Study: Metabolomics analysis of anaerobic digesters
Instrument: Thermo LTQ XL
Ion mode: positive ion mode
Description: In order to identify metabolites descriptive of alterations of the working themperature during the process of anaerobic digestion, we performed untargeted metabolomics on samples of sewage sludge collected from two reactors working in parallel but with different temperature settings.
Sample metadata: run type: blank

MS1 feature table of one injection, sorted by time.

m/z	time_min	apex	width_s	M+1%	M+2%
458.347	5.94	3.5e4	169	-	-
114.893	5.94	1.4e4	10	-	-
172.152	5.94	5.5e3	26	-	-
168.960	5.95	7.2e3	18	-	-
153.063	5.95	5.0e3	22	-	-
325.073	5.97	1.8e4	16	-	-
123.940	5.97	8.8e3	41	-	-
164.113	6.00	1.0e4	5	-	-
286.122	6.00	8.7e3	6	-	-
384.025	6.00	8.6e3	45	-	-
186.828	6.01	7.1e3	23	-	-
112.895	6.03	9.9e4	11	-	-
80.947	6.03	6.2e3	15	-	-
95.060	6.03	5.5e3	8	-	-
82.052	6.04	5.4e3	36	-	-
104.992	6.06	9.3e4	4	-	-
120.966	6.06	4.0e4	5	-	-
326.378	6.06	1.3e4	7	-	-
503.375	6.06	1.1e4	59	-	-
186.995	6.06	1.0e4	10	-	-
164.106	6.06	9.8e3	24	-	-
288.253	6.06	7.6e3	27	-	-
79.029	6.06	6.5e3	25	-	-
89.079	6.06	6.1e3	6	-	-
163.132	6.06	5.5e3	13	-	-
60.044	6.07	3.0e5	5	-	-
165.109	6.07	3.1e4	21	-	-
507.328	6.07	7.3e3	21	-	-
168.122	6.07	5.6e3	15	-	-
364.091	6.07	5.1e3	31	-	-
101.071	6.09	3.4e5	6	2	-
408.210	6.10	4.9e3	11	-	-
56.049	6.12	5.1e3	22	-	-
124.086	6.13	2.0e4	65	-	-
114.893	6.13	1.2e4	8	-	-
105.042	6.13	7.3e3	19	-	-
194.646	6.13	4.9e3	43	-	-
67.029	6.13	4.9e3	25	-	-
98.918	6.15	1.1e4	22	-	-
95.023	6.17	6.5e3	13	-	-
591.428	6.17	6.3e3	13	-	-
64.015	6.18	2.1e5	15	-	-
164.114	6.20	1.1e4	9	-	-
202.969	6.20	4.9e3	24	-	-
61.047	6.21	5.5e3	9	-	-
83.060	6.23	1.2e4	14	-	-
512.414	6.23	6.4e3	14	-	-
375.250	6.23	5.1e3	7	-	-
287.116	6.24	4.8e4	6	-	-
567.328	6.24	1.0e4	27	-	-
289.112	6.24	6.3e3	6	-	-
304.299	6.24	6.2e3	10	-	-
123.091	6.26	1.4e5	22	-	-
165.109	6.26	4.4e4	11	-	-
286.108	6.26	6.2e3	7	-	-
286.249	6.26	6.0e3	11	-	-
217.104	6.26	5.6e3	32	-	-
408.368	6.27	6.9e3	27	-	-
634.452	6.27	5.3e3	12	-	-
547.402	6.29	9.3e3	10	-	-
67.029	6.29	6.8e3	22	-	-
496.420	6.30	8.6e3	8	-	-
424.363	6.30	7.0e3	4	-	-
371.298	6.30	6.3e3	10	-	-
251.185	6.30	5.4e3	26	-	-
60.044	6.32	3.2e5	6	-	-
556.441	6.32	4.9e3	5	-	-
407.205	6.34	2.7e4	50	-	-
96.921	6.34	1.5e4	8	-	-
268.098	6.35	9.0e3	8	-	-
590.425	6.37	1.2e4	14	-	-
81.044	6.37	7.9e3	7	-	-
225.134	6.37	6.6e3	77	-	-
192.141	6.38	9.6e3	37	-	-
406.202	6.41	8.7e4	50	-	-
118.086	6.43	8.1e4	40	-	-
164.106	6.43	2.0e4	6	-	-
60.057	6.43	6.1e3	20	-	-
232.190	6.43	5.5e3	31	-	-
346.331	6.43	4.9e3	8	-	-
290.268	6.44	1.7e4	35	-	-
96.922	6.44	1.3e4	6	-	-
164.116	6.44	6.2e3	12	-	-
124.094	6.46	8.3e3	11	-	-
368.425	6.47	1.1e4	6	-	-
455.347	6.47	9.8e3	22	-	-
79.989	6.49	3.1e5	12	-	-
274.274	6.49	2.0e5	37	15	-
358.368	6.49	3.2e4	47	-	-
611.354	6.49	5.7e3	6	-	-
146.980	6.49	5.5e3	6	-	-
230.247	6.49	4.8e3	8	-	-
217.104	6.51	6.0e3	7	-	-
123.091	6.54	2.0e5	12	-	-
424.363	6.54	5.9e3	41	-	-
468.389	6.54	5.9e3	10	-	-
120.966	6.55	9.2e3	17	-	-
81.044	6.55	8.7e3	23	-	-
178.125	6.55	7.1e3	44	-	-
503.333	6.55	5.8e3	14	-	-
60.044	6.57	3.6e5	17	-	-
79.989	6.57	3.3e5	5	1	-
64.015	6.57	1.3e5	5	-	-
82.052	6.57	7.3e3	8	-	-
357.355	6.57	6.8e3	50	-	-
388.254	6.57	6.8e3	15	-	-
408.368	6.57	5.8e3	4	-	-
193.143	6.57	5.4e3	8	-	-
287.116	6.58	5.6e4	20	-	-
114.091	6.58	1.7e4	36	-	-
262.201	6.58	1.1e4	18	-	-
56.049	6.58	7.1e3	10	-	-
507.329	6.58	6.9e3	8	-	-
172.152	6.58	6.6e3	38	-	-
131.162	6.58	6.5e3	26	-	-
371.298	6.58	5.8e3	12	-	-
212.118	6.58	5.4e3	21	-	-
104.107	6.58	5.1e3	7	-	-
634.451	6.58	5.0e3	18	-	-
79.989	6.60	3.3e5	6	1	-
242.284	6.60	1.4e5	33	13	-
546.399	6.60	2.3e4	121	-	-
459.350	6.60	1.2e4	16	-	-
286.106	6.60	8.5e3	29	-	-
359.371	6.60	8.1e3	28	-	-
415.325	6.60	7.8e3	33	-	-
397.294	6.60	6.9e3	16	-	-
96.921	6.61	1.3e4	6	-	-
164.104	6.61	8.0e3	21	-	-
123.091	6.63	2.3e5	6	-	-
354.285	6.63	5.1e3	19	-	-
111.066	6.64	1.6e4	15	-	-
79.989	6.66	3.0e5	6	-	-
83.060	6.66	9.4e3	13	-	-
165.107	6.66	5.9e3	16	-	-
95.024	6.66	5.8e3	17	-	-
372.347	6.67	2.9e4	47	-	-
263.178	6.67	5.7e3	13	-	-
230.247	6.67	4.8e3	8	-	-
114.091	6.69	1.3e4	7	-	-
300.289	6.69	7.8e3	17	-	-
356.352	6.70	2.5e4	42	-	-
81.987	6.70	1.5e4	20	-	-
104.992	6.70	6.9e3	8	-	-
330.336	6.72	5.4e4	44	-	-
328.321	6.72	3.4e4	51	23	-
268.097	6.72	1.3e4	12	-	-
114.893	6.72	6.6e3	6	-	-
164.106	6.73	2.5e4	19	-	-
260.221	6.73	1.4e4	20	-	-
82.052	6.73	6.3e3	6	-	-
239.148	6.73	5.5e3	6	-	-
325.073	6.75	1.3e4	29	-	-
399.358	6.75	8.0e3	47	-	-
64.015	6.78	1.4e5	15	-	-
164.104	6.78	8.1e3	10	-	-
452.393	6.78	6.1e3	7	-	-
98.918	6.78	4.8e3	14	-	-
302.305	6.80	5.0e4	46	-	-
354.336	6.80	5.5e3	34	-	-
331.340	6.81	1.1e4	47	-	-
570.457	6.81	5.7e3	8	-	-
164.102	6.83	7.7e3	8	-	-
123.091	6.84	2.6e5	10	-	-
303.308	6.84	1.4e4	26	-	-
286.106	6.84	8.6e3	16	-	-
104.106	6.84	7.6e3	13	-	-
164.106	6.86	1.8e4	12	-	-
316.320	6.86	1.1e4	43	-	-
609.175	6.86	7.2e3	17	-	-
193.143	6.86	5.5e3	10	-	-
354.284	6.86	5.2e3	12	-	-
60.044	6.87	3.7e5	11	-	-
165.109	6.87	6.7e4	33	8	-
158.153	6.87	5.1e3	6	-	-
287.116	6.89	6.0e4	24	-	-
95.060	6.89	8.8e3	29	-	-
81.044	6.90	1.0e4	34	-	-
164.114	6.90	9.9e3	8	-	-
373.350	6.92	8.5e3	29	-	-
391.225	6.92	6.4e3	5	-	-
247.209	6.93	3.0e4	28	-	-
507.329	6.93	5.6e3	21	-	-
60.044	6.95	3.4e5	5	1	-
415.324	6.95	4.9e3	8	-	-
204.141	6.96	6.1e3	20	-	-
120.966	6.98	7.8e3	10	-	-
56.049	6.98	6.8e3	7	-	-
230.247	7.00	1.8e4	16	-	-
268.097	7.00	1.1e4	10	-	-
146.094	7.01	1.1e4	9	-	-
128.036	7.01	5.9e3	36	-	-
217.104	7.01	5.2e3	16	-	-
123.091	7.03	3.4e5	9	3	-
101.072	7.04	2.7e4	7	-	-
81.987	7.04	1.5e4	22	-	-
419.276	7.04	1.2e4	15	-	-
411.322	7.04	8.0e3	5	-	-
287.116	7.06	6.2e4	16	-	-
117.113	7.06	4.9e4	49	-	-
